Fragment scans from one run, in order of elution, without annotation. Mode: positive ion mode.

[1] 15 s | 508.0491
- 339.0352 : 110
- 171.0239 : 46
- 170.0217 : 999
- 88.0398 : 366

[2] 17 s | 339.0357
- 337.1042 : 164
- 251.9357 : 48
- 189.9549 : 38
- 170.0215 : 290
- 163.0725 : 49
- 124.0159 : 44
- 102.9256 : 40
- 88.0396 : 999

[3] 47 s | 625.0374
- 623.0313 : 175
- 622.0287 : 999
- 558.0201 : 33
- 540.0067 : 112
- 477.9893 : 42
- 475.9920 : 23
- 393.9706 : 22

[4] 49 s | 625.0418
- 623.0317 : 175
- 622.0286 : 999
- 558.0173 : 39
- 540.0059 : 113
- 477.9897 : 43
- 475.9938 : 23
- 455.9883 : 21
- 393.9715 : 25

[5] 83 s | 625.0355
- 623.0321 : 171
- 622.0286 : 999
- 558.0169 : 38
- 540.0077 : 109
- 477.9901 : 40
- 475.9939 : 26
- 393.9714 : 24

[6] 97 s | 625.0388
- 623.0330 : 179
- 622.0289 : 999
- 558.0175 : 35
- 540.0071 : 114
- 477.9901 : 44
- 475.9939 : 25
- 393.9702 : 25

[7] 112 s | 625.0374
- 623.0318 : 172
- 622.0290 : 999
- 558.0184 : 33
- 540.0068 : 110
- 477.9899 : 43
- 475.9984 : 26
- 455.9885 : 20
- 393.9716 : 22

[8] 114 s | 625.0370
- 623.0312 : 186
- 622.0287 : 999
- 558.0167 : 39
- 540.0069 : 113
- 477.9904 : 45
- 475.9922 : 20
- 455.9870 : 24
- 393.9712 : 26

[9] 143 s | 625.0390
- 623.0313 : 174
- 622.0287 : 999
- 558.0186 : 37
- 540.0060 : 119
- 477.9911 : 43
- 475.9933 : 27
- 455.9878 : 21
- 393.9705 : 26

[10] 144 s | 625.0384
- 623.0315 : 175
- 622.0287 : 999
- 558.0175 : 41
- 541.0071 : 21
- 540.0065 : 133
- 477.9904 : 50
- 475.9952 : 24
- 455.9893 : 26
- 393.9723 : 31

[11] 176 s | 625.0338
- 623.0319 : 177
- 622.0286 : 999
- 558.0156 : 35
- 540.0073 : 116
- 477.9891 : 50
- 475.9954 : 23
- 455.9876 : 22
- 393.9714 : 26

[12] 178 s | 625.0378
- 623.0323 : 175
- 622.0290 : 999
- 558.0172 : 39
- 540.0060 : 116
- 477.9891 : 42
- 475.9941 : 24
- 455.9865 : 22
- 393.9713 : 22

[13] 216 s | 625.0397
- 623.0319 : 188
- 622.0291 : 999
- 558.0164 : 42
- 540.0076 : 113
- 477.9893 : 48
- 475.9936 : 23
- 455.9883 : 21
- 393.9723 : 28

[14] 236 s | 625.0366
- 623.0320 : 186
- 622.0289 : 999
- 558.0171 : 36
- 540.0060 : 111
- 477.9898 : 42
- 475.9957 : 31
- 455.9884 : 23
- 393.9726 : 27

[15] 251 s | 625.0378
- 623.0322 : 176
- 622.0289 : 999
- 558.0182 : 39
- 540.0070 : 117
- 477.9899 : 39
- 475.9930 : 26
- 455.9882 : 27
- 393.9704 : 23

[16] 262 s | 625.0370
- 623.0319 : 166
- 622.0284 : 999
- 558.0182 : 37
- 540.0063 : 112
- 477.9908 : 42
- 475.9947 : 23
- 455.9881 : 23
- 393.9713 : 26

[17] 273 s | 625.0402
- 623.0314 : 185
- 622.0290 : 999
- 558.0171 : 36
- 540.0063 : 118
- 477.9897 : 48
- 475.9933 : 26
- 455.9862 : 20
- 393.9715 : 27

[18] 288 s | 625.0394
- 623.0321 : 182
- 622.0286 : 999
- 558.0169 : 39
- 540.0059 : 111
- 477.9884 : 41
- 475.9929 : 26
- 455.9887 : 21
- 393.9695 : 22

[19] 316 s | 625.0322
- 623.0319 : 172
- 622.0286 : 999
- 558.0173 : 37
- 540.0070 : 114
- 477.9888 : 46
- 475.9945 : 22
- 393.9721 : 26

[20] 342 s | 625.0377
- 623.0324 : 170
- 622.0287 : 999
- 558.0156 : 37
- 540.0057 : 118
- 477.9911 : 39
- 475.9934 : 26
- 455.9883 : 21
- 393.9719 : 27

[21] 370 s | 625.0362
- 623.0316 : 184
- 622.0288 : 999
- 558.0173 : 38
- 540.0067 : 113
- 477.9907 : 44
- 475.9956 : 26
- 455.9892 : 22
- 393.9721 : 23

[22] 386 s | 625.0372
- 623.0320 : 172
- 622.0290 : 999
- 558.0168 : 35
- 540.0066 : 122
- 477.9899 : 45
- 475.9950 : 22
- 455.9867 : 21
- 393.9711 : 25

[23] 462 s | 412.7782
- 358.2394 : 137
- 357.2337 : 246
- 340.2251 : 180
- 339.2209 : 999
- 337.2102 : 97
- 322.2124 : 138
- 321.2102 : 563
- 180.9586 : 101
- 163.0168 : 254
- 124.9984 : 132

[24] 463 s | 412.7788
- 357.2348 : 292
- 340.2282 : 319
- 339.2211 : 999
- 322.2170 : 86
- 321.2116 : 445
- 184.0755 : 74
- 180.9564 : 127
- 163.0166 : 259
- 125.0002 : 151
- 86.0969 : 108

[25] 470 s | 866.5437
- 809.5869 : 135
- 808.5774 : 318
- 749.4963 : 115
- 625.5200 : 149
- 606.5549 : 530
- 605.5500 : 999
- 604.5425 : 303
- 603.5365 : 462
- 265.2563 : 208
- 146.9825 : 303

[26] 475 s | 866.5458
- 809.5919 : 228
- 808.5813 : 591
- 749.5087 : 162
- 625.5180 : 223
- 607.5583 : 108
- 606.5530 : 481
- 605.5523 : 999
- 604.5347 : 198
- 603.5327 : 257
- 146.9810 : 227

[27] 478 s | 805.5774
- 750.5157 : 216
- 749.5065 : 653
- 626.5210 : 242
- 625.5186 : 821
- 604.5312 : 147
- 603.5342 : 509
- 504.3426 : 202
- 184.0741 : 192
- 146.9816 : 999
- 86.0984 : 110

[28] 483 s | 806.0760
- 750.5173 : 224
- 749.5062 : 593
- 626.5208 : 253
- 625.5191 : 918
- 604.5329 : 120
- 603.5332 : 430
- 504.3474 : 154
- 467.2570 : 136
- 184.0722 : 186
- 146.9820 : 999

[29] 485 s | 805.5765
- 750.5176 : 216
- 749.5091 : 870
- 626.5198 : 236
- 625.5174 : 999
- 604.5368 : 144
- 603.5363 : 441
- 504.3464 : 171
- 184.0745 : 254
- 146.9821 : 867
- 86.0956 : 126

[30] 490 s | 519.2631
- 519.2609 : 999
- 517.3763 : 55
- 363.1713 : 98
- 307.1122 : 94
- 251.0505 : 155

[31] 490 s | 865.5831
- 809.5842 : 376
- 808.5870 : 634
- 749.5109 : 197
- 625.5118 : 159
- 606.5529 : 524
- 605.5469 : 999
- 604.5391 : 166
- 603.5338 : 439
- 504.3466 : 144
- 146.9822 : 152

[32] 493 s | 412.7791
- 357.2318 : 265
- 340.2234 : 224
- 339.2221 : 999
- 321.2101 : 539
- 319.1906 : 114
- 184.0762 : 111
- 180.9591 : 119
- 163.0153 : 265
- 125.0015 : 155
- 86.0979 : 118

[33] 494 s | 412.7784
- 357.2314 : 263
- 340.2241 : 256
- 339.2218 : 999
- 337.2103 : 100
- 321.2092 : 496
- 319.1945 : 69
- 180.9591 : 81
- 163.0171 : 71
- 124.9987 : 156
- 86.0961 : 230

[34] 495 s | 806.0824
- 750.5175 : 263
- 749.5070 : 744
- 747.4888 : 79
- 626.5200 : 174
- 625.5172 : 743
- 604.5394 : 97
- 603.5369 : 291
- 504.3493 : 107
- 184.0730 : 174
- 146.9822 : 999

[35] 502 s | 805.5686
- 750.5128 : 228
- 749.5104 : 583
- 626.5219 : 165
- 625.5168 : 788
- 604.5406 : 150
- 603.5354 : 363
- 504.3521 : 89
- 184.0748 : 128
- 146.9818 : 999
- 86.0966 : 114

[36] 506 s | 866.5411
- 809.5889 : 426
- 808.5850 : 667
- 749.5135 : 412
- 625.5157 : 312
- 606.5544 : 486
- 605.5507 : 999
- 604.5341 : 149
- 603.5374 : 456
- 265.2545 : 127
- 146.9824 : 411

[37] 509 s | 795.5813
- 787.5956 : 83
- 786.5990 : 96
- 782.5630 : 120
- 749.5137 : 105
- 625.5134 : 112
- 504.3399 : 82
- 196.0750 : 617
- 184.0739 : 999
- 146.9833 : 160
- 86.0964 : 175

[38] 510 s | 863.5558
- 809.5844 : 145
- 808.5869 : 622
- 749.5133 : 268
- 625.5157 : 290
- 606.5515 : 445
- 605.5520 : 999
- 604.5401 : 248
- 603.5356 : 502
- 578.2683 : 173
- 146.9807 : 146

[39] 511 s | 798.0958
- 786.5918 : 83
- 749.5051 : 155
- 625.5204 : 128
- 603.5398 : 152
- 504.3425 : 81
- 265.2538 : 61
- 196.0740 : 462
- 185.0775 : 61
- 184.0741 : 999
- 146.9789 : 133

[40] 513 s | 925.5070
- 923.0148 : 259
- 922.0104 : 999
- 809.5873 : 133
- 808.5812 : 227
- 750.5241 : 45
- 749.5115 : 93
- 625.5168 : 55
- 603.5342 : 39
- 504.3499 : 34
- 146.9827 : 34

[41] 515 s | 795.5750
- 782.5706 : 76
- 749.5167 : 86
- 625.5252 : 129
- 612.5629 : 82
- 603.5435 : 133
- 504.3481 : 95
- 196.0729 : 346
- 185.0774 : 96
- 184.0739 : 999
- 146.9832 : 181

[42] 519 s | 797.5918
- 787.6110 : 73
- 786.5949 : 64
- 626.5168 : 110
- 625.5212 : 108
- 603.5396 : 102
- 504.3444 : 49
- 196.0729 : 319
- 185.0780 : 92
- 184.0736 : 999
- 146.9831 : 159

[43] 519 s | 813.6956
- 810.5881 : 225
- 809.5754 : 99
- 751.5159 : 199
- 750.5114 : 100
- 627.5228 : 154
- 604.5403 : 82
- 504.3482 : 82
- 184.0737 : 999
- 146.9839 : 216
- 86.0973 : 86

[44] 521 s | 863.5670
- 809.5910 : 268
- 808.5844 : 958
- 749.5097 : 411
- 625.5165 : 215
- 606.5490 : 272
- 605.5478 : 999
- 604.5337 : 186
- 603.5406 : 428
- 504.3434 : 209
- 146.9830 : 185

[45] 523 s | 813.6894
- 811.5925 : 88
- 810.5849 : 232
- 751.5212 : 102
- 627.5214 : 127
- 626.5240 : 67
- 605.5462 : 88
- 604.5449 : 56
- 504.3419 : 110
- 184.0741 : 999
- 146.9821 : 136

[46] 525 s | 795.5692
- 787.6151 : 64
- 786.5961 : 116
- 782.5659 : 103
- 749.5172 : 113
- 625.5148 : 140
- 603.5372 : 81
- 196.0747 : 549
- 185.0753 : 113
- 184.0735 : 999
- 146.9812 : 320

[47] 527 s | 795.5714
- 787.6117 : 70
- 786.5908 : 122
- 749.5147 : 140
- 625.5172 : 112
- 504.3428 : 101
- 196.0734 : 509
- 195.0049 : 75
- 185.0760 : 90
- 184.0741 : 999
- 146.9840 : 257

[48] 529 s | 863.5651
- 809.5861 : 340
- 808.5839 : 903
- 749.5107 : 472
- 625.5140 : 274
- 606.5536 : 413
- 605.5508 : 999
- 604.5366 : 204
- 603.5370 : 373
- 504.3458 : 219
- 146.9831 : 456

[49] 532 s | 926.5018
- 923.0120 : 498
- 809.5875 : 397
- 808.5826 : 999
- 750.5142 : 178
- 749.5123 : 299
- 626.5227 : 133
- 625.5199 : 270
- 603.5350 : 144
- 324.9973 : 183
- 146.9836 : 232

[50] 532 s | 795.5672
- 793.4996 : 78
- 786.6027 : 92
- 782.5590 : 110
- 625.5183 : 132
- 603.5275 : 94
- 196.0750 : 605
- 185.0818 : 89
- 184.0742 : 999
- 146.9838 : 294
- 98.0984 : 75

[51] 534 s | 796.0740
- 793.4991 : 157
- 786.5977 : 106
- 782.5714 : 134
- 738.5771 : 100
- 626.5161 : 139
- 625.5163 : 239
- 603.5353 : 145
- 196.0741 : 732
- 184.0737 : 999
- 146.9822 : 385

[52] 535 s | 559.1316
- 559.1300 : 999
- 358.0674 : 43
- 357.0665 : 104
- 356.0696 : 31
- 355.0716 : 37
- 301.0609 : 51
- 226.0467 : 42
- 225.0408 : 30
- 224.0675 : 40
- 223.0614 : 49

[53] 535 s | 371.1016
- 299.0639 : 338
- 287.0038 : 107
- 286.0117 : 105
- 285.0107 : 999
- 281.0506 : 157
- 268.9772 : 182
- 267.9968 : 136
- 266.9992 : 550
- 167.0568 : 108
- 73.0475 : 197

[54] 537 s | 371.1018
- 299.0627 : 270
- 287.0046 : 177
- 286.0094 : 208
- 285.0099 : 999
- 283.0312 : 184
- 268.9800 : 240
- 268.0015 : 223
- 267.0002 : 609
- 167.0554 : 139
- 73.0475 : 290

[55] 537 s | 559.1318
- 559.1323 : 999
- 358.0678 : 32
- 357.0700 : 139
- 356.0665 : 57
- 301.0601 : 55
- 299.0651 : 43
- 287.0074 : 41
- 285.0117 : 33
- 225.0560 : 57
- 223.0680 : 46

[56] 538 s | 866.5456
- 866.5340 : 130
- 809.5866 : 423
- 808.5808 : 999
- 749.5079 : 335
- 625.5182 : 234
- 606.5472 : 232
- 605.5521 : 586
- 604.5350 : 146
- 603.5330 : 223
- 146.9823 : 273

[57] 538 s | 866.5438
- 809.5870 : 467
- 808.5845 : 999
- 750.5141 : 185
- 749.5080 : 400
- 626.5200 : 152
- 625.5196 : 324
- 606.5575 : 289
- 605.5493 : 739
- 603.5359 : 285
- 146.9819 : 410

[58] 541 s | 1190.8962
- 810.5889 : 163
- 809.5884 : 411
- 808.5831 : 999
- 787.6100 : 165
- 786.5963 : 423
- 782.5675 : 201
- 749.5200 : 156
- 625.5188 : 190
- 184.0740 : 893
- 146.9819 : 215

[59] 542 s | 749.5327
- 747.5638 : 45
- 746.5709 : 76
- 579.5339 : 70
- 578.5278 : 194
- 577.5213 : 626
- 577.4014 : 31
- 265.2534 : 41
- 239.2400 : 38
- 185.0758 : 65
- 184.0735 : 999

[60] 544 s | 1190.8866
- 810.5906 : 182
- 809.5833 : 371
- 808.5814 : 999
- 786.6031 : 294
- 783.5714 : 134
- 782.5594 : 180
- 750.5186 : 117
- 749.5096 : 204
- 625.5239 : 128
- 184.0738 : 819

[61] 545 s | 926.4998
- 923.0143 : 674
- 810.5905 : 209
- 809.5835 : 513
- 808.5850 : 999
- 750.5141 : 196
- 749.5092 : 365
- 626.5225 : 103
- 625.5146 : 259
- 325.0013 : 185
- 146.9821 : 352

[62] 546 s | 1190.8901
- 809.5903 : 390
- 808.5824 : 999
- 787.6077 : 149
- 786.6075 : 287
- 782.5672 : 210
- 750.5109 : 179
- 749.5096 : 263
- 625.5143 : 129
- 184.0745 : 831
- 146.9832 : 222

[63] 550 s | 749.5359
- 747.5626 : 57
- 579.5256 : 96
- 578.5210 : 347
- 577.5201 : 999
- 339.2958 : 119
- 308.2934 : 72
- 265.2566 : 100
- 185.0754 : 60
- 184.0736 : 936
- 135.1169 : 71

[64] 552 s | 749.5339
- 747.5638 : 86
- 579.5262 : 89
- 578.5215 : 325
- 577.5211 : 999
- 385.2279 : 60
- 340.2850 : 47
- 313.2750 : 85
- 184.0733 : 801
- 109.1020 : 45
- 95.0862 : 87

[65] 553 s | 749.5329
- 579.5236 : 89
- 578.5248 : 439
- 577.5190 : 987
- 385.2348 : 145
- 313.2725 : 88
- 265.2554 : 61
- 185.0802 : 104
- 184.0732 : 999
- 121.0990 : 58
- 95.0849 : 102

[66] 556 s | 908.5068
- 908.5143 : 372
- 809.5923 : 113
- 808.5804 : 160
- 604.5516 : 89
- 603.5359 : 83
- 306.9817 : 95
- 305.9796 : 999
- 303.9871 : 76
- 286.9938 : 84
- 184.0738 : 154

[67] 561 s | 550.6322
- 550.6313 : 999
- 548.4963 : 81
- 547.4872 : 112
- 493.9996 : 53
- 355.0717 : 47
- 298.3386 : 51
- 123.0416 : 52

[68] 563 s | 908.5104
- 908.5037 : 373
- 906.5133 : 55
- 809.5946 : 60
- 808.5915 : 108
- 604.5438 : 49
- 603.5317 : 76
- 307.9810 : 59
- 306.9833 : 140
- 305.9812 : 999
- 303.9869 : 52

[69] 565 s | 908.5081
- 908.5040 : 331
- 809.5838 : 75
- 808.5891 : 66
- 603.5339 : 43
- 307.9800 : 73
- 306.9805 : 184
- 305.9807 : 999
- 303.9827 : 52
- 286.9885 : 67
- 184.0739 : 42

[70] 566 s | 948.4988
- 809.5836 : 546
- 808.5841 : 999
- 783.5577 : 103
- 782.5667 : 124
- 750.5070 : 188
- 749.5114 : 248
- 626.5305 : 107
- 625.5118 : 267
- 184.0730 : 224
- 146.9813 : 299

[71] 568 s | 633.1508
- 633.1502 : 999
- 431.0850 : 39
- 373.0946 : 50
- 357.0651 : 99
- 356.0768 : 48
- 355.0692 : 79
- 301.0582 : 48
- 299.0652 : 53
- 269.0025 : 43
- 223.0640 : 76

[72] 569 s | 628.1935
- 371.1025 : 207
- 359.0271 : 222
- 357.0665 : 185
- 356.0722 : 369
- 355.0709 : 999
- 299.0641 : 354
- 285.0114 : 246
- 266.9996 : 138
- 225.0455 : 160
- 223.0644 : 441

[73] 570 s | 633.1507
- 633.1496 : 999
- 373.0984 : 42
- 358.0737 : 53
- 357.0681 : 146
- 356.0713 : 63
- 355.0721 : 54
- 301.0610 : 37
- 299.0606 : 56
- 225.0598 : 53
- 223.0631 : 88

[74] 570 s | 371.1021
- 299.0630 : 376
- 287.0106 : 180
- 286.0068 : 229
- 285.0109 : 999
- 281.0500 : 181
- 268.9795 : 185
- 267.9999 : 179
- 266.9983 : 500
- 149.0467 : 114
- 73.0470 : 226

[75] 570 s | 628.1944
- 371.1017 : 214
- 359.0292 : 230
- 357.0688 : 192
- 356.0710 : 395
- 355.0706 : 999
- 299.0620 : 432
- 285.0103 : 359
- 267.0013 : 170
- 225.0431 : 280
- 223.0643 : 484

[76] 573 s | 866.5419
- 810.5911 : 157
- 809.5886 : 411
- 808.5824 : 999
- 750.5100 : 262
- 749.5090 : 226
- 625.5137 : 330
- 606.5579 : 323
- 605.5506 : 775
- 603.5361 : 366
- 146.9821 : 225

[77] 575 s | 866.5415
- 809.5801 : 385
- 808.5790 : 999
- 749.5073 : 383
- 626.5257 : 131
- 625.5166 : 265
- 606.5548 : 257
- 605.5533 : 572
- 604.5379 : 139
- 603.5347 : 309
- 146.9829 : 202

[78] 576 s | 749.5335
- 578.5222 : 352
- 577.5210 : 999
- 339.2899 : 52
- 265.2554 : 77
- 239.2341 : 92
- 184.0745 : 533
- 137.1327 : 50
- 123.1184 : 79
- 109.1044 : 57
- 95.0875 : 54

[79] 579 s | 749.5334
- 746.5703 : 72
- 579.5269 : 65
- 578.5237 : 331
- 577.5172 : 999
- 339.2926 : 50
- 265.2527 : 67
- 239.2365 : 68
- 184.0734 : 361
- 121.1020 : 71
- 95.0868 : 66

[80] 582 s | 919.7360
- 919.7356 : 999
- 917.7180 : 171
- 916.7618 : 126
- 808.5980 : 136
- 789.9929 : 142
- 783.5642 : 164
- 782.5603 : 195
- 603.5260 : 223
- 599.4996 : 167
- 146.9816 : 138

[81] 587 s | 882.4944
- 882.4924 : 351
- 605.5459 : 32
- 603.5369 : 67
- 307.9881 : 37
- 306.9822 : 147
- 305.9813 : 999
- 303.9864 : 68
- 284.0012 : 47
- 283.0191 : 70
- 104.1065 : 34

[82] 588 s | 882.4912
- 882.4940 : 465
- 880.4938 : 29
- 603.5352 : 44
- 307.9829 : 36
- 306.9840 : 195
- 305.9806 : 999
- 303.9861 : 38
- 283.9994 : 57
- 283.0186 : 45
- 104.1066 : 39

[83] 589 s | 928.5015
- 883.4926 : 57
- 783.5650 : 94
- 782.5676 : 146
- 762.5986 : 80
- 761.5878 : 157
- 760.5857 : 272
- 325.0023 : 118
- 305.9806 : 130
- 185.0770 : 109
- 184.0739 : 999

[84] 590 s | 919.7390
- 919.7363 : 999
- 917.7146 : 120
- 783.5652 : 235
- 782.5618 : 673
- 723.4867 : 187
- 638.4826 : 80
- 637.4839 : 91
- 599.4987 : 216
- 317.2105 : 106
- 146.9819 : 130

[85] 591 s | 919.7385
- 919.7387 : 999
- 917.7179 : 190
- 915.7581 : 100
- 783.5725 : 200
- 782.5698 : 566
- 724.4980 : 93
- 723.5015 : 150
- 637.4875 : 140
- 599.4992 : 108
- 317.2112 : 181

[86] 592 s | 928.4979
- 882.4981 : 77
- 783.5798 : 65
- 782.5638 : 93
- 761.5873 : 152
- 760.5850 : 385
- 325.0023 : 111
- 305.9788 : 76
- 185.0759 : 108
- 184.0737 : 999
- 146.9815 : 72

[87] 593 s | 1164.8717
- 808.5842 : 197
- 787.5984 : 77
- 786.5991 : 117
- 783.5656 : 204
- 782.5671 : 574
- 761.5889 : 100
- 760.5832 : 343
- 723.4910 : 149
- 599.5059 : 83
- 184.0732 : 999

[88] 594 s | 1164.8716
- 808.5844 : 193
- 786.5989 : 122
- 783.5727 : 220
- 782.5694 : 445
- 761.5894 : 114
- 760.5847 : 227
- 723.4957 : 114
- 185.0774 : 81
- 184.0739 : 999
- 146.9814 : 106

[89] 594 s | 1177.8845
- 809.5884 : 282
- 808.5825 : 540
- 786.5984 : 255
- 783.5725 : 294
- 782.5675 : 475
- 760.5876 : 115
- 749.5070 : 138
- 723.4910 : 151
- 184.0737 : 999
- 146.9835 : 171

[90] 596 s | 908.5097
- 908.5085 : 477
- 906.7112 : 33
- 905.7046 : 24
- 904.6995 : 23
- 307.9836 : 53
- 306.9817 : 149
- 305.9810 : 999
- 303.9868 : 48
- 246.9061 : 23
- 104.1027 : 25

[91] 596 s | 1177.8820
- 809.5864 : 173
- 808.5847 : 429
- 787.6075 : 129
- 786.6002 : 260
- 783.5731 : 217
- 782.5692 : 380
- 760.5870 : 131
- 749.5143 : 102
- 184.0737 : 999
- 146.9813 : 154

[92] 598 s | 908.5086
- 908.5146 : 400
- 906.7018 : 28
- 906.5065 : 30
- 307.9823 : 33
- 306.9830 : 199
- 305.9815 : 999
- 303.9850 : 56
- 289.9855 : 29
- 184.0731 : 48
- 104.1082 : 53

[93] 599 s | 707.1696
- 707.1683 : 999
- 431.0869 : 42
- 361.0277 : 50
- 359.0280 : 42
- 357.0690 : 162
- 356.0713 : 79
- 355.0715 : 100
- 299.0645 : 73
- 225.0603 : 49
- 223.0650 : 88

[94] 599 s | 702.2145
- 429.0907 : 204
- 371.1024 : 295
- 359.0289 : 342
- 357.0702 : 195
- 356.0709 : 271
- 355.0707 : 999
- 341.0182 : 193
- 299.0632 : 399
- 285.0096 : 284
- 223.0642 : 369

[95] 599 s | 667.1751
- 429.0898 : 386
- 360.0291 : 471
- 359.0282 : 999
- 355.0680 : 493
- 341.0184 : 816
- 311.2958 : 461
- 285.0084 : 257
- 239.0952 : 348
- 225.0421 : 378
- 149.0458 : 370

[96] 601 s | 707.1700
- 707.1687 : 999
- 373.0931 : 48
- 359.0315 : 57
- 357.0686 : 110
- 356.0719 : 99
- 355.0707 : 83
- 299.0646 : 76
- 287.0041 : 49
- 225.0511 : 56
- 223.0640 : 64

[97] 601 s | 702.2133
- 429.0889 : 219
- 371.1011 : 172
- 359.0272 : 344
- 356.0714 : 352
- 355.0696 : 999
- 341.0182 : 217
- 299.0623 : 379
- 285.0092 : 221
- 225.0429 : 160
- 223.0643 : 378

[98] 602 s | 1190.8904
- 809.5862 : 414
- 808.5826 : 743
- 787.6039 : 153
- 786.6011 : 324
- 782.5671 : 165
- 750.5106 : 129
- 749.5125 : 193
- 625.5189 : 137
- 184.0739 : 999
- 146.9830 : 224

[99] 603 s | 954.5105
- 908.5103 : 60
- 809.5825 : 56
- 808.5864 : 135
- 787.6076 : 110
- 786.6024 : 248
- 783.5711 : 70
- 782.5771 : 55
- 305.9800 : 112
- 185.0769 : 59
- 184.0739 : 999

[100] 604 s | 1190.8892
- 810.5882 : 122
- 809.5875 : 386
- 808.5833 : 819
- 787.6022 : 199
- 786.5955 : 380
- 782.5707 : 178
- 749.5013 : 222
- 625.5190 : 178
- 184.0736 : 999
- 146.9824 : 148

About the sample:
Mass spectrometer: maXis
Preparation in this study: C18 reversed-phase UHPLC, Bruker maXis Impact QTOF, positive polarity LC-MS/MS; SEED and FoodOmics gradients.
Sample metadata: dose: 0.05 mg/mL; material: glyphosate; run type: standard
Title: glyphosate commercial standard
MassIVE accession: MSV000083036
